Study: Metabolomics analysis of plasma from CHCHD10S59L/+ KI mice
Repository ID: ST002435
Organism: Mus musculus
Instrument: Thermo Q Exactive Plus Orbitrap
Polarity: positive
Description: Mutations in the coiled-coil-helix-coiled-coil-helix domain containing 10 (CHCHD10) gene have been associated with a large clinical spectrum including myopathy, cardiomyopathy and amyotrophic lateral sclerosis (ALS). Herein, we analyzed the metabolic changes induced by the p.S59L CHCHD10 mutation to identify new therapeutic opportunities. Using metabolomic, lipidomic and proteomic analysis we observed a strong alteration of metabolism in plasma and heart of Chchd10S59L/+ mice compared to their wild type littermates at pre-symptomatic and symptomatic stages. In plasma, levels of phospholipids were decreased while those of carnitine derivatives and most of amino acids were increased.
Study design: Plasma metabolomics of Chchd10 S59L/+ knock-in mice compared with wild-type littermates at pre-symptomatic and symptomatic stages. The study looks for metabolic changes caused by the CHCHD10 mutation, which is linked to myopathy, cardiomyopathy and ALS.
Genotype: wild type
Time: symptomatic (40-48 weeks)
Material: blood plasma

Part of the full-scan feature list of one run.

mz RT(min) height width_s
432.124 2.04 4.4e5 6
264.040 2.04 3.6e5 4
227.176 2.04 7.1e5 6
171.126 2.04 3.7e5 2
152.107 2.05 4.2e5 8
198.132 2.05 8.1e5 8
245.150 2.05 3.0e5 5
156.110 2.05 2.9e5 11
143.082 2.06 6.0e5 5
227.103 2.06 2.7e5 8
119.086 2.07 1.2e6 4
173.137 2.07 7.4e5 10
431.131 2.07 3.0e5 6
180.102 2.07 1.5e6 8
367.271 2.07 1.3e6 6
247.100 2.07 2.9e5 6
259.129 2.07 1.4e6 5
236.137 2.07 1.2e6 8
217.192 2.07 4.1e5 10
480.279 2.07 4.0e5 6
427.304 2.07 3.0e5 6
573.360 2.07 2.7e5 11
126.128 2.08 8.3e5 8
111.081 2.08 3.1e5 8
498.289 2.08 2.9e5 4
125.060 2.08 2.4e5 7
305.304 2.08 3.0e5 4
304.187 2.08 2.8e5 4
138.100 2.09 2.4e5 8
254.148 2.09 1.6e6 7
194.115 2.09 1.4e6 6
139.988 2.09 6.5e5 36
215.153 2.09 6.4e5 8
212.129 2.09 3.6e5 6
216.162 2.09 2.8e5 2
272.161 2.09 2.5e5 5
151.062 2.10 3.5e5 2
177.091 2.10 3.3e5 7
533.327 2.10 2.4e5 7
521.328 2.10 3.2e5 4
304.301 2.11 1.3e6 4
285.218 2.11 1.0e6 22
184.986 2.11 4.8e5 28
634.945 2.11 4.8e5 7
680.951 2.11 3.2e5 7
133.086 2.11 3.8e5 6
675.972 2.11 2.8e5 6
160.097 2.12 1.0e6 12
151.097 2.12 3.8e5 23
284.207 2.12 9.6e5 5
129.066 2.12 8.1e5 4
151.062 2.12 3.8e5 1
150.055 2.12 3.6e5 7
89.060 2.12 2.6e5 7
277.228 2.12 2.4e5 11
256.176 2.12 1.3e6 5
225.160 2.12 3.3e5 12
286.185 2.13 2.8e5 10
142.087 2.13 2.7e5 6
326.379 2.13 9.4e5 3
187.145 2.13 2.7e5 5
301.177 2.14 1.6e6 5
163.076 2.14 4.6e5 10
595.373 2.14 4.5e5 6
346.234 2.14 2.7e5 5
285.182 2.15 1.7e6 10
174.055 2.15 5.1e5 24
168.066 2.15 3.0e5 8
216.124 2.15 5.6e5 4
261.181 2.15 2.9e5 4
115.051 2.16 6.6e5 5
204.069 2.16 4.1e5 4
266.114 2.16 1.3e6 5
151.062 2.16 3.2e5 3
265.101 2.16 2.4e5 7
198.110 2.18 4.9e5 4
83.061 2.18 1.5e6 20
194.118 2.18 6.1e5 13
123.081 2.18 5.0e5 13
151.062 2.18 3.8e5 4
299.197 2.18 2.9e5 5
442.292 2.20 8.5e5 6
159.102 2.20 3.9e5 6
104.108 2.20 9.8e5 2
210.161 2.20 8.3e5 2
86.097 2.20 4.4e5 2
270.182 2.21 2.4e5 7
188.129 2.22 1.5e6 2
142.123 2.22 1.2e6 2
485.291 2.22 1.1e6 1
311.234 2.22 1.0e6 2
298.275 2.22 9.6e5 1
530.349 2.22 9.5e5 2
294.244 2.22 9.2e5 1
284.295 2.22 8.7e5 2
369.353 2.22 8.7e5 1
337.261 2.22 7.6e5 2
124.113 2.22 7.5e5 2
341.317 2.22 7.4e5 2
310.238 2.22 7.3e5 1
171.121 2.22 6.6e5 2
338.343 2.22 6.4e5 2
370.307 2.22 5.7e5 3
125.097 2.22 5.3e5 2
502.318 2.22 5.1e5 2
279.233 2.22 4.6e5 1
107.086 2.22 4.4e5 3
196.145 2.22 4.1e5 2
292.228 2.22 3.7e5 2
146.060 2.22 3.5e5 3
308.223 2.22 3.3e5 2
343.333 2.22 3.1e5 2
263.238 2.22 3.1e5 2
265.253 2.22 3.1e5 2
327.229 2.22 3.0e5 3
226.181 2.22 3.0e5 4
210.149 2.22 2.9e5 2
228.196 2.22 2.9e5 3
324.265 2.22 2.7e5 2
228.160 2.22 2.7e5 3
323.245 2.22 2.6e5 2
278.248 2.22 2.6e5 2
160.134 2.22 2.5e5 3
293.212 2.22 2.5e5 2
383.332 2.22 2.4e5 2
108.045 2.22 1.1e6 5
177.066 2.22 9.3e5 5
124.087 2.22 4.0e5 51
219.077 2.23 3.9e5 6
155.053 2.24 6.3e5 4
239.078 2.24 2.7e5 4
100.040 2.24 4.0e5 6
356.255 2.24 3.2e5 9
95.086 2.26 9.4e5 17
185.165 2.26 3.4e5 7
258.280 2.26 4.9e5 6
112.113 2.26 4.8e5 6
214.253 2.26 2.4e5 18
207.150 2.27 6.4e5 7
357.213 2.29 1.5e6 6
183.113 2.29 1.3e6 6
378.165 2.29 5.9e5 4
141.111 2.29 3.5e5 6
109.032 2.29 3.4e5 5
254.187 2.29 2.9e5 9
268.105 2.29 2.3e5 6
402.271 2.30 3.7e5 6
380.198 2.30 1.3e6 6
344.215 2.30 6.3e5 5
399.371 2.30 3.5e5 9
385.355 2.31 4.1e5 5
130.159 2.31 3.9e5 30
403.365 2.32 7.9e5 6
259.166 2.32 7.0e5 6
417.222 2.32 5.2e5 10
287.197 2.32 2.7e5 5
417.381 2.33 6.3e5 8
242.139 2.33 1.7e6 8
391.206 2.34 2.4e5 5
368.426 2.35 5.2e5 5
180.099 2.35 2.9e5 3
240.132 2.36 3.8e5 4
222.122 2.36 3.1e5 4
429.222 2.37 1.3e6 8
200.238 2.37 7.2e5 16
254.148 2.37 7.1e5 3
328.234 2.37 2.6e5 5
300.202 2.38 1.6e6 6
245.150 2.38 1.5e6 5
430.225 2.38 3.9e5 7
233.064 2.38 3.2e5 3
236.137 2.39 6.0e5 5
468.227 2.39 3.1e5 2
71.086 2.39 1.1e6 21
189.047 2.39 8.7e5 8
264.121 2.39 4.4e5 3
219.077 2.39 4.4e5 4
617.386 2.39 3.0e5 4
83.061 2.39 1.1e6 1
163.031 2.39 1.0e6 7
165.010 2.39 7.3e5 7
314.197 2.39 5.4e5 6
267.132 2.39 4.7e5 3
454.068 2.39 4.4e5 4
113.133 2.39 3.9e5 14
430.365 2.39 3.9e5 3
165.028 2.39 2.9e5 7
138.995 2.39 2.9e5 8
128.062 2.39 2.5e5 4
438.094 2.40 1.6e6 3
264.109 2.40 6.9e5 5
128.016 2.40 4.6e5 7
165.047 2.40 3.6e5 6
284.179 2.40 3.5e5 6
168.039 2.40 3.3e5 5
191.044 2.40 3.3e5 7
144.982 2.40 1.1e6 14
527.851 2.40 1.0e6 24
166.042 2.40 9.6e5 7
166.073 2.40 9.6e5 6
